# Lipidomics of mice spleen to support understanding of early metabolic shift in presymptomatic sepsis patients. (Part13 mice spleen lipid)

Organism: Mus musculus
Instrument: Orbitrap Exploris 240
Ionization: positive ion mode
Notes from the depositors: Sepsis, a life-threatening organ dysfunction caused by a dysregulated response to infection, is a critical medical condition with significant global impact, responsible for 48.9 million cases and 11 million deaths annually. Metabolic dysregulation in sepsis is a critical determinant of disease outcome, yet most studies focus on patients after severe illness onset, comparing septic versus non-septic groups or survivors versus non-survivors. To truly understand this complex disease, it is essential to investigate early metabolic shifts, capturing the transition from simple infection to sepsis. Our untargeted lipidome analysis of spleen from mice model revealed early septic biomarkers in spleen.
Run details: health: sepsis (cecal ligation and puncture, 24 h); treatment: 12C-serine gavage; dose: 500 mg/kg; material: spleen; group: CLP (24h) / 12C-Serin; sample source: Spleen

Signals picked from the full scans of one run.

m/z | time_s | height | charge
275.258 | 96 | 3.0e5 | -
438.298 | 97 | 1.4e6 | 1
508.376 | 100 | 1.0e6 | 1
532.421 | 100 | 8.7e5 | 1
441.321 | 100 | 7.7e5 | 1
381.300 | 100 | 5.8e5 | 1
518.405 | 100 | 2.8e5 | 1
459.332 | 100 | 2.4e5 | 1
504.390 | 101 | 7.9e5 | 1
481.314 | 101 | 5.7e5 | 1
476.358 | 101 | 4.5e5 | 1
219.174 | 101 | 3.5e5 | -
464.314 | 102 | 6.3e5 | 1
345.279 | 103 | 3.9e5 | 1
523.097 | 103 | 4.6e5 | 1
505.087 | 103 | 4.5e5 | 1
540.124 | 103 | 3.7e5 | 1
568.156 | 103 | 2.4e5 | 1
429.089 | 103 | 2.3e5 | 1
650.439 | 104 | 3.7e5 | 1
344.316 | 104 | 3.3e5 | 1
462.313 | 105 | 9.9e5 | 1
389.224 | 105 | 3.3e5 | 1
434.282 | 105 | 3.2e5 | 1
804.605 | 105 | 2.5e5 | 1
760.578 | 107 | 3.1e5 | 1
464.410 | 108 | 3.4e5 | 1
369.200 | 109 | 8.1e5 | 1
354.337 | 109 | 8.4e5 | 1
716.552 | 109 | 4.6e5 | 1
312.362 | 109 | 3.8e5 | 1
427.426 | 109 | 2.8e5 | 1
496.347 | 109 | 2.5e5 | 2
300.290 | 110 | 6.5e5 | 1
521.118 | 110 | 4.0e5 | 1
930.636 | 111 | 3.7e5 | 1
672.526 | 112 | 5.7e5 | 1
428.374 | 113 | 2.8e6 | 1
523.097 | 113 | 1.4e6 | 1
886.610 | 113 | 6.8e5 | 1
540.124 | 113 | 3.6e5 | 1
540.160 | 113 | 3.5e5 | 1
568.155 | 113 | 3.4e5 | 1
470.215 | 114 | 1.1e6 | 1
628.500 | 114 | 7.5e5 | 1
408.293 | 115 | 2.1e6 | 1
842.584 | 115 | 1.0e6 | 1
427.303 | 115 | 8.7e5 | 1
450.379 | 115 | 3.1e5 | 1
369.384 | 115 | 2.9e5 | 1
546.353 | 115 | 2.7e5 | 1
387.311 | 116 | 7.6e5 | 1
454.389 | 116 | 6.6e5 | 1
370.332 | 116 | 3.2e5 | -
846.615 | 116 | 3.0e5 | 1
314.342 | 117 | 1.4e6 | 1
798.557 | 117 | 1.1e6 | 1
584.473 | 117 | 8.8e5 | -
354.337 | 117 | 7.4e5 | 1
326.305 | 117 | 3.1e5 | 1
369.199 | 118 | 6.8e5 | -
430.389 | 119 | 2.5e6 | -
754.532 | 119 | 1.5e6 | -
540.447 | 119 | 8.8e5 | -
227.452 | 120 | 1.1e6 | -
250.038 | 120 | 8.2e5 | -
227.022 | 120 | 2.9e6 | -
503.107 | 120 | 2.3e6 | 1
447.118 | 120 | 2.1e6 | -
579.102 | 120 | 1.7e6 | -
536.165 | 120 | 1.5e6 | -
268.979 | 120 | 1.3e6 | -
227.449 | 120 | 1.2e6 | -
267.000 | 120 | 1.0e6 | -
626.215 | 120 | 7.4e5 | -
569.192 | 121 | 3.1e6 | 1
225.061 | 121 | 2.8e6 | -
248.059 | 121 | 2.2e6 | -
580.191 | 121 | 1.9e6 | -
285.010 | 121 | 1.5e6 | -
758.562 | 121 | 1.2e6 | -
581.190 | 121 | 1.2e6 | -
429.089 | 121 | 1.1e6 | -
229.001 | 121 | 7.3e5 | -
710.506 | 122 | 9.7e5 | -
574.432 | 122 | 2.8e6 | 1
523.324 | 122 | 2.3e6 | -
711.508 | 122 | 7.7e5 | -
546.400 | 124 | 1.5e6 | -
666.479 | 124 | 5.7e5 | -
714.537 | 124 | 9.3e5 | 1
388.254 | 124 | 2.3e5 | -
667.480 | 125 | 4.9e5 | 2
270.315 | 125 | 3.6e5 | -
523.097 | 126 | 6.7e5 | -
540.123 | 126 | 5.3e5 | -
524.097 | 126 | 4.0e5 | 1
597.116 | 126 | 3.5e5 | -
598.116 | 126 | 3.0e5 | -
214.918 | 126 | 2.6e5 | -
422.399 | 126 | 2.5e5 | -
670.510 | 127 | 9.5e5 | 1
452.395 | 127 | 7.4e5 | 1
645.466 | 127 | 3.1e5 | 2
282.279 | 127 | 2.5e5 | -
714.605 | 128 | 1.6e6 | 1
742.637 | 128 | 1.4e6 | 1
728.624 | 128 | 5.4e5 | -
741.640 | 128 | 3.3e5 | -
623.454 | 128 | 3.1e5 | 2
690.141 | 128 | 2.4e5 | -
483.226 | 129 | 7.0e5 | 1
678.471 | 129 | 2.6e5 | 1
690.533 | 130 | 2.8e6 | -
706.507 | 130 | 6.9e5 | -
499.189 | 130 | 4.8e5 | -
425.222 | 130 | 3.4e5 | -
408.368 | 130 | 3.4e5 | -
669.548 | 130 | 3.4e5 | -
509.344 | 130 | 3.1e5 | -
515.161 | 130 | 2.9e5 | -
713.512 | 130 | 3.0e6 | 1
313.274 | 130 | 2.4e6 | 1
735.485 | 130 | 1.8e6 | 1
683.544 | 130 | 1.6e6 | 1
714.473 | 130 | 1.6e6 | 1
685.521 | 130 | 1.5e6 | 1
762.504 | 130 | 1.4e6 | 1
1037.771 | 130 | 1.2e6 | 1
797.476 | 130 | 9.9e5 | 1
680.535 | 130 | 9.7e5 | 2
626.484 | 130 | 9.7e5 | 1
712.515 | 130 | 7.8e5 | -
729.536 | 130 | 6.9e5 | 1
399.259 | 130 | 6.0e5 | 1
685.030 | 130 | 5.9e5 | -
704.585 | 130 | 5.8e5 | 1
371.240 | 130 | 5.4e5 | 1
769.471 | 130 | 4.8e5 | 1
369.241 | 130 | 4.8e5 | 1
798.425 | 130 | 4.4e5 | 1
706.991 | 130 | 3.9e5 | -
729.486 | 130 | 3.9e5 | 1
748.489 | 130 | 3.5e5 | 2
813.500 | 130 | 3.5e5 | 1
1036.775 | 130 | 3.5e5 | -
432.227 | 130 | 3.4e5 | 1
413.324 | 130 | 3.2e5 | -
709.541 | 130 | 2.9e5 | -
391.342 | 130 | 2.7e5 | -
331.284 | 131 | 1.5e6 | 1
447.099 | 131 | 8.1e5 | 1
651.537 | 131 | 2.9e5 | 1
348.311 | 131 | 2.4e5 | -
712.590 | 132 | 3.5e5 | -
693.536 | 132 | 1.2e6 | -
533.280 | 132 | 6.6e5 | 1
709.506 | 132 | 4.3e5 | -
401.247 | 132 | 3.4e5 | 1
690.473 | 132 | 2.5e5 | -
367.227 | 133 | 3.9e5 | 1
236.168 | 133 | 2.6e5 | -
714.605 | 133 | 1.8e6 | 1
582.458 | 133 | 1.1e6 | 1
614.143 | 133 | 7.3e5 | 1
221.175 | 133 | 7.2e5 | -
227.212 | 133 | 6.8e5 | -
266.173 | 133 | 6.1e5 | -
597.116 | 133 | 5.4e5 | -
210.185 | 133 | 5.1e5 | -
362.303 | 133 | 4.2e5 | 1
713.612 | 133 | 3.7e5 | -
741.640 | 133 | 3.2e5 | -
406.293 | 133 | 3.1e5 | -
579.427 | 133 | 2.8e5 | 2
371.305 | 133 | 2.5e5 | -
250.178 | 134 | 1.5e6 | 1
742.637 | 134 | 1.4e6 | 1
424.283 | 134 | 1.3e6 | 1
211.169 | 134 | 1.1e6 | 1
209.154 | 134 | 7.5e5 | 1
226.180 | 134 | 7.3e5 | -
505.087 | 134 | 5.9e5 | 1
244.191 | 134 | 5.2e5 | -
728.624 | 134 | 4.4e5 | 1
375.095 | 134 | 4.3e5 | -
431.159 | 134 | 2.5e5 | -
771.645 | 134 | 2.4e5 | -
364.342 | 134 | 2.3e5 | -
445.400 | 135 | 2.4e6 | 1
448.185 | 135 | 1.1e6 | 1
476.216 | 135 | 1.1e6 | 1
542.122 | 135 | 4.8e5 | 1
347.316 | 135 | 3.1e5 | -
557.414 | 135 | 3.6e5 | 2
484.417 | 135 | 2.7e5 | -
690.141 | 136 | 1.1e6 | 1
568.155 | 136 | 4.8e5 | 1
718.172 | 136 | 3.8e5 | 1
540.124 | 137 | 1.5e6 | 1
